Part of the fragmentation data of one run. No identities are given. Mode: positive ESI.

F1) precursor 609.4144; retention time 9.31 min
* 101.093[4%]
* 117.093[5%]
* 175.133[6%]
* 215.141[5%]
* 237.225[4%]
* 266.248[4%]
* 267.173[8%]
* 273.190[6%]
* 294.241[8%]
* 329.194[4%]
* 329.213[4%]
* 351.259[4%]
* 369.271[8%]
* 505.335[6%]
* 563.380[5%]
* 589.489[4%]
* 607.496[8%]
* 609.415[100%]

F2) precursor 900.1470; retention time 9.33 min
* 81.031[6%]
* 87.043[7%]
* 99.078[12%]
* 117.090[9%]
* 175.132[14%]
* 389.253[9%]
* 447.295[16%]
* 505.339[19%]
* 563.377[15%]
* 621.417[16%]
* 622.421[8%]
* 679.461[20%]
* 680.465[9%]
* 734.533[11%]
* 737.507[13%]
* 897.666[8%]
* 898.170[14%]
* 900.146[100%]

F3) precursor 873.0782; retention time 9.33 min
* 87.044[22%]
* 99.079[3%]
* 200.120[3%]
* 459.214[5%]
* 533.252[10%]
* 534.257[4%]
* 592.271[5%]
* 593.273[14%]
* 594.289[6%]
* 820.555[3%]
* 849.563[4%]
* 850.077[8%]
* 869.650[3%]
* 870.102[31%]
* 870.606[30%]
* 871.103[15%]
* 871.499[4%]
* 873.079[100%]

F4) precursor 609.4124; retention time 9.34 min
* 99.082[3%]
* 117.090[2%]
* 157.120[3%]
* 175.130[3%]
* 186.125[6%]
* 244.169[3%]
* 247.828[9%]
* 267.180[4%]
* 313.268[2%]
* 325.893[2%]
* 389.257[5%]
* 438.287[2%]
* 438.788[3%]
* 505.338[3%]
* 589.482[7%]
* 607.441[3%]
* 607.493[2%]
* 609.413[100%]

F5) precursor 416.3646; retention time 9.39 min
* 150.068[8%]
* 151.075[55%]
* 152.081[9%]
* 177.092[4%]
* 191.107[13%]
* 192.112[3%]
* 205.123[5%]
* 416.364[100%]

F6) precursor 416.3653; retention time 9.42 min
* 123.080[5%]
* 150.067[9%]
* 151.076[64%]
* 152.080[14%]
* 164.080[4%]
* 191.108[14%]
* 416.364[100%]

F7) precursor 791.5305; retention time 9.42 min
* 81.032[16%]
* 87.043[21%]
* 99.077[7%]
* 117.089[18%]
* 157.124[15%]
* 175.135[8%]
* 227.199[16%]
* 233.149[8%]
* 233.175[13%]
* 235.159[23%]
* 653.471[6%]
* 768.525[16%]
* 769.024[8%]
* 788.535[10%]
* 788.573[9%]
* 789.059[30%]
* 789.556[49%]
* 791.538[100%]

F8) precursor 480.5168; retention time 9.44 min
* 108.078[2%]
* 139.110[2%]
* 149.139[2%]
* 171.120[2%]
* 194.771[2%]
* 203.016[2%]
* 228.234[4%]
* 250.196[3%]
* 256.257[3%]
* 257.261[2%]
* 335.161[2%]
* 399.298[2%]
* 411.262[2%]
* 431.435[2%]
* 446.445[2%]
* 463.387[3%]
* 478.429[3%]
* 480.513[100%]

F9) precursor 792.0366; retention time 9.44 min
* 87.048[9%]
* 99.077[17%]
* 117.092[18%]
* 157.121[20%]
* 177.117[12%]
* 206.139[14%]
* 215.168[9%]
* 227.202[20%]
* 233.174[7%]
* 365.142[8%]
* 740.013[8%]
* 768.522[9%]
* 788.585[10%]
* 789.054[24%]
* 789.570[18%]
* 790.061[9%]
* 790.092[10%]
* 792.033[100%]

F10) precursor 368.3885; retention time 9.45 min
* 80.012[1%]
* 102.090[2%]
* 124.074[1%]
* 144.124[1%]
* 162.161[1%]
* 185.111[1%]
* 200.129[1%]
* 214.215[1%]
* 219.783[1%]
* 305.144[1%]
* 332.028[1%]
* 333.741[2%]
* 334.757[1%]
* 345.758[1%]
* 365.133[3%]
* 366.106[2%]
* 366.139[14%]
* 368.389[100%]

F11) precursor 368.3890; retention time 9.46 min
* 85.101[1%]
* 102.088[1%]
* 116.108[1%]
* 172.099[1%]
* 212.832[1%]
* 271.280[1%]
* 312.315[1%]
* 333.742[1%]
* 366.098[1%]
* 366.138[12%]
* 366.263[1%]
* 368.390[100%]

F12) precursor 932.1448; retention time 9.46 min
* 81.032[3%]
* 87.043[3%]
* 117.091[5%]
* 215.151[2%]
* 255.161[2%]
* 447.285[2%]
* 505.332[3%]
* 563.370[2%]
* 621.418[2%]
* 737.509[3%]
* 796.573[2%]
* 853.583[2%]
* 928.145[2%]
* 929.169[14%]
* 929.669[14%]
* 930.163[7%]
* 930.639[16%]
* 932.147[100%]

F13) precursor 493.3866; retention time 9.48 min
* 81.069[1%]
* 95.088[1%]
* 153.095[1%]
* 269.141[2%]
* 381.261[18%]
* 382.263[2%]
* 493.387[100%]

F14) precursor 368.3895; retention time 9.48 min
* 102.093[1%]
* 105.977[1%]
* 130.117[1%]
* 135.116[1%]
* 140.009[1%]
* 144.139[1%]
* 151.152[1%]
* 182.121[1%]
* 229.063[1%]
* 238.073[1%]
* 278.953[1%]
* 284.295[1%]
* 287.104[1%]
* 365.885[1%]
* 366.139[12%]
* 366.180[1%]
* 366.370[1%]
* 368.388[100%]

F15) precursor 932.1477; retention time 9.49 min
* 81.031[1%]
* 175.136[3%]
* 273.186[2%]
* 313.207[1%]
* 447.290[3%]
* 563.381[3%]
* 621.419[2%]
* 679.462[2%]
* 737.509[2%]
* 738.500[1%]
* 795.550[2%]
* 851.569[1%]
* 853.593[1%]
* 928.667[2%]
* 929.167[15%]
* 929.672[15%]
* 930.161[6%]
* 932.148[100%]

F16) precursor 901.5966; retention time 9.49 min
* 87.044[15%]
* 99.080[2%]
* 175.133[3%]
* 200.125[2%]
* 203.130[3%]
* 261.169[2%]
* 287.182[3%]
* 399.234[2%]
* 842.259[4%]
* 878.600[7%]
* 879.098[9%]
* 879.604[6%]
* 897.609[3%]
* 899.027[3%]
* 899.127[24%]
* 899.624[29%]
* 899.961[4%]
* 901.601[100%]

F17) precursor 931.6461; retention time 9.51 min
* 117.091[2%]
* 175.134[2%]
* 233.177[1%]
* 447.298[1%]
* 505.333[2%]
* 563.381[2%]
* 564.374[1%]
* 621.419[2%]
* 737.504[4%]
* 738.510[1%]
* 853.587[1%]
* 911.617[1%]
* 927.670[2%]
* 928.153[2%]
* 928.666[2%]
* 929.173[19%]
* 929.670[22%]
* 931.646[100%]

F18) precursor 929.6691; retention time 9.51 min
* 99.080[14%]
* 117.091[18%]
* 291.218[11%]
* 389.252[14%]
* 447.290[13%]
* 505.333[16%]
* 506.337[14%]
* 563.374[22%]
* 621.414[13%]
* 679.464[30%]
* 680.464[18%]
* 737.501[18%]
* 795.542[19%]
* 853.597[21%]
* 911.620[12%]
* 926.685[11%]
* 928.144[12%]
* 929.669[100%]

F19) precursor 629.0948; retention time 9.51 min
* 87.045[4%]
* 117.093[6%]
* 186.121[4%]
* 215.148[5%]
* 248.167[4%]
* 267.178[5%]
* 317.179[4%]
* 325.219[4%]
* 345.206[5%]
* 345.240[3%]
* 438.292[4%]
* 447.293[3%]
* 621.422[7%]
* 625.500[8%]
* 626.503[10%]
* 627.451[6%]
* 627.495[4%]
* 629.098[100%]

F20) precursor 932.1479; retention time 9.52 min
* 99.080[1%]
* 117.092[2%]
* 175.135[1%]
* 244.169[2%]
* 389.255[2%]
* 447.295[1%]
* 505.336[1%]
* 563.378[2%]
* 621.416[2%]
* 679.463[2%]
* 795.542[2%]
* 928.157[2%]
* 928.665[2%]
* 929.170[18%]
* 929.671[20%]
* 930.173[9%]
* 930.647[9%]
* 932.148[100%]

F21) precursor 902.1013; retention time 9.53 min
* 81.032[2%]
* 87.043[13%]
* 157.124[4%]
* 185.116[2%]
* 200.119[3%]
* 203.129[3%]
* 475.292[3%]
* 487.326[2%]
* 849.591[2%]
* 850.579[2%]
* 878.597[9%]
* 879.101[8%]
* 879.594[5%]
* 899.121[31%]
* 899.624[28%]
* 900.048[4%]
* 900.128[18%]
* 902.102[100%]

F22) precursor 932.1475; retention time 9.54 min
* 117.091[2%]
* 175.133[2%]
* 186.124[1%]
* 447.288[2%]
* 505.335[2%]
* 563.379[3%]
* 621.416[2%]
* 679.460[2%]
* 737.503[2%]
* 795.546[2%]
* 853.589[2%]
* 928.168[1%]
* 928.658[2%]
* 929.169[18%]
* 929.670[18%]
* 930.171[12%]
* 930.644[8%]
* 932.149[100%]

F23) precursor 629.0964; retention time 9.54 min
* 81.031[5%]
* 87.044[4%]
* 117.089[6%]
* 195.106[4%]
* 247.829[11%]
* 317.170[7%]
* 345.203[4%]
* 389.247[6%]
* 409.263[4%]
* 447.284[4%]
* 467.307[6%]
* 505.332[6%]
* 563.393[5%]
* 621.423[4%]
* 625.500[19%]
* 626.504[15%]
* 627.510[4%]
* 629.098[100%]

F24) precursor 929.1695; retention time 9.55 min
* 99.079[9%]
* 117.089[7%]
* 157.121[6%]
* 175.132[12%]
* 389.256[7%]
* 447.291[10%]
* 505.334[12%]
* 563.378[12%]
* 621.416[12%]
* 679.457[13%]
* 737.501[11%]
* 795.551[12%]
* 853.579[7%]
* 911.632[9%]
* 921.158[8%]
* 926.689[10%]
* 927.197[8%]
* 929.166[100%]

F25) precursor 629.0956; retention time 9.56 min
* 117.089[6%]
* 175.135[10%]
* 186.125[5%]
* 206.138[4%]
* 215.142[5%]
* 247.831[5%]
* 273.188[4%]
* 313.202[5%]
* 317.176[13%]
* 389.261[5%]
* 473.287[4%]
* 505.337[8%]
* 513.257[5%]
* 625.503[21%]
* 626.452[4%]
* 626.506[16%]
* 627.491[10%]
* 629.094[100%]

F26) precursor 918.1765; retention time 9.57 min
* 117.091[100%]
* 157.121[52%]
* 175.131[75%]
* 233.175[46%]
* 244.167[90%]
* 273.186[77%]
* 302.208[54%]
* 389.254[51%]
* 447.294[55%]
* 505.336[51%]
* 563.374[55%]
* 621.418[66%]
* 677.979[63%]
* 679.460[48%]
* 737.507[51%]
* 789.990[86%]
* 795.543[70%]
* 853.585[44%]

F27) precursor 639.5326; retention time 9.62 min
* 133.098[28%]
* 137.130[54%]
* 143.108[36%]
* 151.149[32%]
* 159.120[30%]
* 162.139[27%]
* 177.126[38%]
* 247.829[29%]
* 308.257[37%]
* 325.203[39%]
* 357.278[100%]
* 358.295[60%]
* 359.218[41%]
* 363.913[27%]
* 620.640[28%]
* 626.382[36%]
* 636.425[30%]
* 637.468[33%]

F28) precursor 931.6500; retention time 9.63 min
* 87.044[3%]
* 117.092[3%]
* 389.249[3%]
* 447.288[2%]
* 505.334[3%]
* 563.379[2%]
* 621.416[2%]
* 679.461[3%]
* 737.496[3%]
* 795.542[2%]
* 853.581[3%]
* 907.631[2%]
* 908.112[2%]
* 928.146[5%]
* 928.642[9%]
* 929.164[18%]
* 929.672[13%]
* 931.644[100%]

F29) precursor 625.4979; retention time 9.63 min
* 81.030[3%]
* 101.091[3%]
* 117.091[4%]
* 139.075[3%]
* 157.124[6%]
* 206.018[4%]
* 233.176[2%]
* 273.178[3%]
* 305.873[3%]
* 313.206[3%]
* 364.246[3%]
* 447.290[4%]
* 467.812[3%]
* 505.340[3%]
* 621.417[3%]
* 622.030[6%]
* 622.430[4%]
* 625.502[100%]

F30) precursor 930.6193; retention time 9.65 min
* 81.033[6%]
* 87.044[8%]
* 117.090[4%]
* 175.130[4%]
* 447.299[8%]
* 563.383[6%]
* 679.457[8%]
* 737.512[6%]
* 795.536[4%]
* 853.584[5%]
* 907.614[6%]
* 908.122[7%]
* 908.612[4%]
* 927.599[10%]
* 927.698[5%]
* 928.140[22%]
* 928.644[30%]
* 930.619[100%]

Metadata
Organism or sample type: Homo sapiens
Mass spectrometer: maXis
Study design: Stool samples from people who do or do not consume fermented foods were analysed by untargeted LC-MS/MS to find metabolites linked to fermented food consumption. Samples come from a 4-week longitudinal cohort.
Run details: material: feces
Project: Danone fermentation study
Accession: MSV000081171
